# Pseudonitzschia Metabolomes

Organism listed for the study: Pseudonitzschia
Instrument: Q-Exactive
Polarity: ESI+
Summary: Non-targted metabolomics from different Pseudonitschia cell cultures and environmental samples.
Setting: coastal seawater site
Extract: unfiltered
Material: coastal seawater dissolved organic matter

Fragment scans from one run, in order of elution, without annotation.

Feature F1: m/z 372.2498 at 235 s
83.0858;0.02  100.0758;0.05  100.1122;0.14  111.0442;0.08  112.0758;0.02  128.0707;0.15  140.0707;0.06  182.1542;0.25  209.1652;0.05  210.1492;1.00  227.1759;0.11  228.1598;0.19  245.1862;0.09  336.2276;0.04  337.2123;0.36  354.2393;0.16  355.2234;0.17  372.2526;0.14

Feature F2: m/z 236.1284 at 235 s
114.0915;0.04  147.0680;0.04  166.9715;0.03  176.1071;0.08  190.0002;0.03  192.0031;0.03  194.9663;0.67  204.1023;1.00  212.9771;0.04  213.1783;0.03  218.1540;0.03  236.1284;0.20

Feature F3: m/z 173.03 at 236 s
97.0077;0.03  99.0033;0.11  122.0194;0.63  132.0037;0.19  150.0143;1.00  173.0302;0.03

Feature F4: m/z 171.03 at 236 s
78.9973;0.09  97.0078;0.76  102.0131;0.03  120.0237;0.44  125.0963;0.03  130.0081;0.58  148.0186;1.00

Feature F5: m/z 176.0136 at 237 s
78.9972;0.04  97.0077;0.26  106.9920;0.38  125.0026;1.00  130.0079;0.02  148.0186;0.05  158.0031;0.23  166.0292;0.03  176.0136;0.16

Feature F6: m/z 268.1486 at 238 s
117.0545;0.02  187.0911;0.16  205.1022;0.02  217.0292;0.03  227.1222;0.07  245.1330;1.00  250.1065;0.02  268.1494;0.20

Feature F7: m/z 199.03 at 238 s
78.9972;0.03  97.0077;0.18  106.9920;0.42  125.0026;1.00  148.0186;0.03  158.0031;0.46  176.0135;0.30

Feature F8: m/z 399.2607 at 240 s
100.0758;0.05  100.1122;0.15  109.0650;0.04  111.0441;0.11  128.0706;0.15  140.0709;0.07  182.1543;0.26  209.1656;0.05  210.1492;1.00  227.1755;0.08  228.1598;0.08  255.1703;0.11  272.1969;0.10  317.1367;0.04  335.1124;0.04  337.2123;0.33  345.1339;0.04  354.2394;0.22  363.1464;0.05  381.1153;0.05  382.2335;0.14  399.2617;0.14

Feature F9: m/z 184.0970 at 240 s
96.0809;0.03  110.0602;0.07  122.0966;0.03  124.0759;1.00  138.0914;0.23  149.0599;0.02  166.0865;0.28  166.1225;0.02  184.0972;0.57

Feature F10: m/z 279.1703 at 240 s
86.0966;1.00  100.1120;0.02  120.0808;0.06  166.0865;0.07  234.1126;0.02  261.1223;0.04  261.1609;0.02  279.1706;0.11

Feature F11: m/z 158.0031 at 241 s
78.9972;0.09  97.0076;0.46  106.9919;0.46  125.0024;1.00  148.0184;0.03

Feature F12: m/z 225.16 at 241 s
95.0493;0.41  96.0809;0.56  105.0699;0.05  114.0915;0.20  119.0857;0.05  123.0807;0.07  124.0758;0.07  147.0806;0.06  149.0602;0.08  151.0757;0.05  161.0962;0.06  165.0911;0.07  179.1065;0.07  186.9775;0.06  190.1227;0.06  191.1071;0.09  196.9618;0.32  207.1007;0.07  208.1335;1.00  214.9725;0.36  222.9620;0.05  225.1613;0.30

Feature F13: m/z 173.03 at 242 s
97.0077;0.03  99.0033;0.11  122.0193;0.64  132.0037;0.20  150.0143;1.00  173.0302;0.03

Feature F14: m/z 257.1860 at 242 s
95.0492;0.24  96.0809;0.20  112.0757;0.03  113.1074;0.04  114.0915;0.53  127.0755;0.24  131.1180;0.12  149.0599;0.03  155.1070;0.02  190.1227;0.02  191.1071;0.04  208.1335;1.00  225.1601;0.70  240.1594;0.04  257.1882;0.04

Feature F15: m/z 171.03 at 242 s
78.9973;0.09  97.0077;0.76  102.0131;0.03  120.0237;0.44  130.0081;0.56  148.0186;1.00

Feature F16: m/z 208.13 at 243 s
84.9599;0.21  102.9704;0.05  120.9811;0.04  125.9864;0.02  143.9969;0.09  149.0601;0.02  162.0909;0.03  166.0860;0.03  166.9712;0.07  174.9852;0.28  184.9694;1.00  190.0859;0.04  208.1329;0.10

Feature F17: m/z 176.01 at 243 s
78.9972;0.05  97.0077;0.26  106.9920;0.38  125.0026;1.00  130.0079;0.03  148.0186;0.06  158.0030;0.23  166.0291;0.03  176.0135;0.16

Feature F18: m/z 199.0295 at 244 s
78.9972;0.04  97.0077;0.18  106.9920;0.41  125.0026;1.00  148.0186;0.03  158.0030;0.46  176.0135;0.30

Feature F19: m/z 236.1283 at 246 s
84.9598;0.03  100.0757;0.05  141.1150;0.04  161.0838;0.05  166.9714;0.04  176.1071;0.06  190.0863;0.05  192.0030;0.04  194.9664;1.00  204.1023;0.92  212.9803;0.06  218.0814;0.09  230.9575;0.03  236.1289;0.14

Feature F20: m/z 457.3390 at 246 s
83.0494;0.12  86.0967;0.36  93.0701;0.11  100.1123;0.13  109.0648;0.11  111.0446;0.16  128.0706;0.26  145.1019;0.12  168.1385;0.11  182.1544;0.29  196.1333;0.40  210.1493;1.00  214.1439;0.32  227.1752;0.12  244.2028;0.30  330.2739;0.22  337.2153;0.18  375.1457;0.12  422.3012;0.28  440.3118;0.67  447.3485;0.13  457.3369;0.86

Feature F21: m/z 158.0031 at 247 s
78.9971;0.09  97.0076;0.45  106.9918;0.45  125.0024;1.00  148.0184;0.03

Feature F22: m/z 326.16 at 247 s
80.0497;0.26  88.0394;0.06  95.0856;0.15  119.0857;0.07  133.1014;0.14  140.0707;0.15  145.1014;0.06  147.1170;0.08  161.0964;0.16  166.0865;0.14  174.1281;0.08  175.1120;0.19  202.1228;0.17  203.1069;0.13  205.1226;0.08  207.1384;0.21  220.1334;0.09  234.1492;0.09  248.1284;0.09  262.1436;0.14  280.1542;1.00  326.1599;0.79

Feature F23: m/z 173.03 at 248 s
97.0077;0.03  99.0033;0.11  122.0193;0.63  132.0037;0.20  150.0143;1.00  173.0302;0.03

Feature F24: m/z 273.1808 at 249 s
96.0809;0.57  97.0649;0.04  100.0758;0.10  111.0442;0.09  114.0914;1.00  128.0707;0.18  129.0911;0.42  146.1177;0.14  178.1228;0.15  180.1384;0.08  206.1178;0.52  224.1285;0.85  228.1597;0.37  242.1389;0.02  256.1544;0.92  273.1808;0.20

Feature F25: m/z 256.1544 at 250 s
79.0545;0.03  81.0701;0.06  93.0699;0.06  96.0809;0.63  97.0649;0.06  107.0856;0.05  111.0442;0.03  114.0915;1.00  129.0911;0.29  135.1170;0.12  153.1276;0.33  178.1228;0.17  180.1383;0.07  196.0965;0.04  206.0813;0.03  206.1178;0.40  210.1121;0.06  224.0960;0.03  224.1284;0.42  228.1598;0.38  238.1073;0.05  256.1555;0.10

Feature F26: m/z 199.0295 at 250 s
78.9972;0.04  97.0077;0.18  106.9920;0.41  125.0025;1.00  148.0185;0.03  158.0030;0.46  176.0135;0.31

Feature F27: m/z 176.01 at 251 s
78.9972;0.04  97.0077;0.25  106.9920;0.37  125.0026;1.00  130.0080;0.03  148.0186;0.06  158.0031;0.24  166.0292;0.04  176.0136;0.16

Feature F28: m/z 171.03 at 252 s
78.9972;0.08  97.0077;0.75  102.0130;0.03  120.0237;0.43  125.0962;0.03  130.0080;0.55  148.0186;1.00

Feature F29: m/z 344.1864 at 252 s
86.0965;0.05  109.0647;0.02  148.1122;0.66  199.1806;0.03  243.1011;0.02  245.1168;0.02  263.1269;0.02  281.1016;0.02  291.1220;0.02  309.0958;0.02  309.1325;0.03  344.1859;1.00

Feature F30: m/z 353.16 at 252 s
157.1016;0.31  173.0965;0.39  187.1122;0.36  199.1122;0.34  201.0917;0.32  215.1074;0.38  229.0862;0.35  229.1226;0.43  243.1017;0.49  245.1170;0.32  261.1102;0.33  271.0948;0.31  271.1313;0.31  289.1074;0.78  289.1438;0.57  307.1186;0.50  317.1026;0.39  317.1388;0.68  321.1448;0.32  335.1144;0.80  335.1520;0.57  353.1636;1.00

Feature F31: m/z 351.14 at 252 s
157.1016;0.36  159.0806;0.35  171.1168;0.37  173.0964;0.44  185.0961;0.38  199.1117;0.43  201.0912;0.38  217.1226;0.37  227.1063;0.55  241.1223;0.55  245.1160;0.51  259.1328;0.57  269.1174;0.75  273.1136;0.39  287.1284;0.91  301.1179;0.50  305.1014;0.36  305.1399;0.68  315.1231;0.65  319.1288;0.60  333.0984;0.36  333.1380;1.00

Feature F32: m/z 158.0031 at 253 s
78.9971;0.10  97.0075;0.46  106.9918;0.45  125.0024;1.00  148.0184;0.03  158.0028;0.02

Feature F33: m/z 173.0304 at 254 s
97.0077;0.03  99.0033;0.11  122.0193;0.64  132.0036;0.20  150.0143;1.00  173.0300;0.03

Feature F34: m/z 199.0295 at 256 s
78.9972;0.04  97.0077;0.18  106.9920;0.41  125.0026;1.00  148.0186;0.03  158.0031;0.46  176.0135;0.30

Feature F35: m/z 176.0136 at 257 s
78.9972;0.04  97.0077;0.26  106.9920;0.39  125.0026;1.00  130.0080;0.02  148.0186;0.06  158.0031;0.23  166.0292;0.04  176.0136;0.16

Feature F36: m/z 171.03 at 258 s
78.9973;0.09  83.0857;0.16  97.0077;0.75  102.0130;0.03  107.0856;0.04  120.0237;0.43  125.0962;0.04  130.0081;0.55  148.0186;1.00

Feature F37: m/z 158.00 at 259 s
78.9971;0.09  97.0076;0.45  106.9918;0.45  125.0024;1.00  148.0184;0.03  158.0028;0.02

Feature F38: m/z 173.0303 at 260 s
97.0077;0.03  99.0033;0.11  122.0193;0.63  132.0036;0.20  150.0143;1.00  173.0302;0.02

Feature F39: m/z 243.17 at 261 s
81.0701;0.10  98.0965;0.36  99.0805;0.09  100.0758;0.06  111.0441;0.05  114.0915;0.02  116.1071;0.14  128.0707;0.09  164.1436;0.03  198.1490;0.62  208.1334;0.04  226.1441;1.00  243.1705;0.09

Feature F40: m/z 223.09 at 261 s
97.0650;0.02  149.0235;0.06  149.0963;0.02  150.9763;0.02  163.1120;0.06  166.9713;0.07  167.0706;0.06  176.9808;0.13  177.0907;0.03  178.9713;1.00  184.9820;0.03  194.9662;0.16  194.9910;0.03  196.9820;0.04  199.9967;0.12  205.1216;0.03  208.1152;0.02

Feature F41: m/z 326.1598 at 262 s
80.0497;0.08  88.0394;0.09  95.0856;0.37  119.0857;0.10  133.1013;0.12  152.0708;0.09  155.1068;0.08  161.0963;0.19  165.0912;0.07  175.1120;0.32  191.1068;0.09  193.1225;0.19  202.1227;0.19  203.1068;0.30  220.1334;0.10  230.1178;0.13  248.1283;0.25  266.1387;0.15  280.1542;0.55  294.1336;0.11  308.1487;0.09  326.1600;1.00

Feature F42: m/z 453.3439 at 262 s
96.0809;0.11  113.1074;0.06  114.0915;0.31  121.0647;0.02  209.1652;0.38  210.1497;0.02  226.1919;0.09  227.1764;0.06  228.1599;0.10  281.1565;0.08  321.2639;0.03  322.2492;0.36  339.2743;0.04  340.2599;0.06  389.1204;0.02  389.1639;0.02  435.1295;0.03  435.3336;0.75  447.3477;0.02  453.3444;1.00

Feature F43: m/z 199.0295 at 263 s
78.9972;0.03  97.0077;0.18  106.9920;0.41  125.0026;1.00  148.0186;0.03  158.0030;0.46  176.0135;0.30

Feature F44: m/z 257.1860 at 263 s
81.0701;0.06  98.0965;1.00  100.0758;0.06  111.0442;0.05  128.0707;0.08  130.1228;0.02  180.1385;0.05  208.1335;0.21  212.1648;0.11  222.1493;0.05  225.1601;0.05  240.1597;0.15

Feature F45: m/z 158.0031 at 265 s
78.9972;0.09  97.0076;0.48  106.9919;0.47  125.0024;1.00  148.0185;0.03

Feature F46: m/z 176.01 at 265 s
78.9972;0.04  97.0077;0.25  106.9920;0.38  125.0026;1.00  130.0080;0.03  148.0186;0.06  158.0031;0.23  166.0292;0.04  176.0136;0.16

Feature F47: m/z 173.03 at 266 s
97.0077;0.03  99.0034;0.11  122.0194;0.64  132.0037;0.20  150.0144;1.00  173.0303;0.03

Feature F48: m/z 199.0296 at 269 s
78.9972;0.04  97.0077;0.18  106.9920;0.41  125.0026;1.00  148.0186;0.03  158.0031;0.46  176.0135;0.30

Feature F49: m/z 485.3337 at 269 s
100.1122;0.20  111.0444;0.11  114.0915;0.92  128.0705;0.13  140.0712;0.04  182.1541;0.22  209.1652;0.19  210.1492;1.00  224.1291;0.05  227.1763;0.15  228.1593;0.12  242.1395;0.08  244.2025;0.22  336.2291;0.11  337.2126;0.34  341.2442;0.11  354.2402;0.20  355.2226;0.11  358.2701;0.16  467.3225;0.16  468.3069;0.26  485.3346;0.67

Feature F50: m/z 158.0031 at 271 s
78.9972;0.09  97.0076;0.45  106.9919;0.46  125.0024;1.00  148.0184;0.03  158.0028;0.02

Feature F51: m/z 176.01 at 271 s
78.9973;0.04  97.0077;0.26  106.9920;0.38  125.0026;1.00  130.0080;0.02  148.0186;0.06  158.0031;0.23  166.0293;0.04  176.0136;0.16

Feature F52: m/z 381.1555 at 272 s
109.0649;0.21  171.1172;0.23  173.0955;0.22  187.1120;0.23  215.1066;0.21  229.1223;0.29  243.1022;0.20  257.1177;0.36  271.1331;0.27  275.1276;0.21  285.1132;0.21  289.1442;0.23  299.1281;0.31  303.1205;0.21  317.1075;0.24  317.1398;0.46  335.1473;0.21  345.1340;0.39  349.1392;0.27  363.1016;0.25  363.1458;0.48  381.1560;1.00

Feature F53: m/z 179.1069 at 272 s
81.0701;0.14  85.0649;0.08  91.0542;0.11  93.0700;0.16  95.0493;0.07  95.0856;0.05  97.9914;0.05  105.0700;0.30  107.0856;0.29  109.0649;0.06  116.0022;0.05  119.0857;0.21  121.0649;0.07  133.0649;0.08  133.1013;0.68  135.1171;0.07  136.0464;0.05  137.0603;0.04  137.0962;0.06  151.1119;0.08  161.0963;0.32  179.1063;1.00

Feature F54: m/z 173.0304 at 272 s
97.0077;0.03  99.0033;0.11  122.0193;0.64  132.0037;0.20  150.0143;1.00  173.0300;0.03

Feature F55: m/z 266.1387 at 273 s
80.0497;0.14  88.0396;0.08  93.0701;0.08  95.0857;0.15  119.0858;0.14  126.0551;0.15  133.1014;0.14  147.1166;0.07  152.0709;0.08  157.1013;0.10  161.0964;0.13  175.0021;0.09  193.1230;0.09  196.9619;0.16  198.0763;0.08  202.1228;0.14  214.9727;0.21  220.1337;0.77  224.9576;0.08  242.9676;0.09  248.1282;0.13  266.1384;1.00

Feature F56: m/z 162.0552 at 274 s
84.9600;0.06  97.0075;0.01  102.9704;0.02  115.9700;0.02  120.0238;0.01  120.0445;0.01  120.9812;0.02  121.0190;0.01  122.0197;0.01  134.0606;0.01  138.0344;0.14  138.9855;0.03  139.0296;0.29  139.0383;0.07  162.0553;1.00

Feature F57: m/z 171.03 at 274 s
78.9973;0.08  97.0077;0.73  102.0130;0.03  120.0237;0.43  130.0081;0.54  148.0186;1.00

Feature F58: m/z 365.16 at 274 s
149.0602;0.27  157.1017;0.29  163.0756;0.41  163.1122;0.31  173.0965;0.26  227.1068;0.31  255.1024;0.26  255.1381;0.30  273.1113;0.35  283.1335;0.36  287.1645;0.31  301.1099;0.33  301.1440;0.53  301.1800;0.71  319.1188;0.33  329.1391;0.38  329.1751;0.84  333.1435;0.30  347.1136;0.42  347.1515;0.55  347.1884;0.38  365.1628;1.00

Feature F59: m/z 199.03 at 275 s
78.9972;0.04  97.0077;0.18  106.9920;0.40  125.0025;1.00  125.0597;0.02  148.0185;0.03  158.0030;0.46  176.0135;0.30

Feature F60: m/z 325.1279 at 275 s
107.0856;0.23  145.1016;0.30  161.0965;0.27  173.0966;0.31  177.0917;0.23  187.1119;0.29  191.1065;0.31  201.0919;0.23  205.1224;0.28  215.1070;0.34  217.1230;0.28  219.1021;0.40  233.1169;0.35  243.1023;0.24  261.1104;0.51  261.1490;0.28  279.1226;0.36  289.1077;0.39  289.1449;0.23  307.1176;0.48  307.1566;0.29  325.1273;1.00

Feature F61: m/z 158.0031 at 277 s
78.9972;0.10  97.0076;0.45  106.9919;0.45  125.0024;1.00  148.0184;0.03

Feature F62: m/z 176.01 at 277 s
78.9972;0.04  97.0077;0.28  106.9920;0.39  125.0026;1.00  130.0079;0.02  148.0186;0.06  158.0031;0.22  166.0292;0.04  176.0135;0.16

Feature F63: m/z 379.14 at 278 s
95.0494;0.24  105.0702;0.24  173.0964;0.26  213.1280;0.22  215.1070;0.23  227.1071;0.32  241.0861;0.23  241.1227;0.37  255.1379;0.24  269.1175;0.36  287.1292;0.36  297.1122;0.29  297.1491;0.25  301.1071;0.23  315.1233;0.49  315.1589;0.38  333.1343;0.48  343.1190;0.28  343.1568;0.23  361.1284;0.58  361.1692;0.44  379.1398;1.00
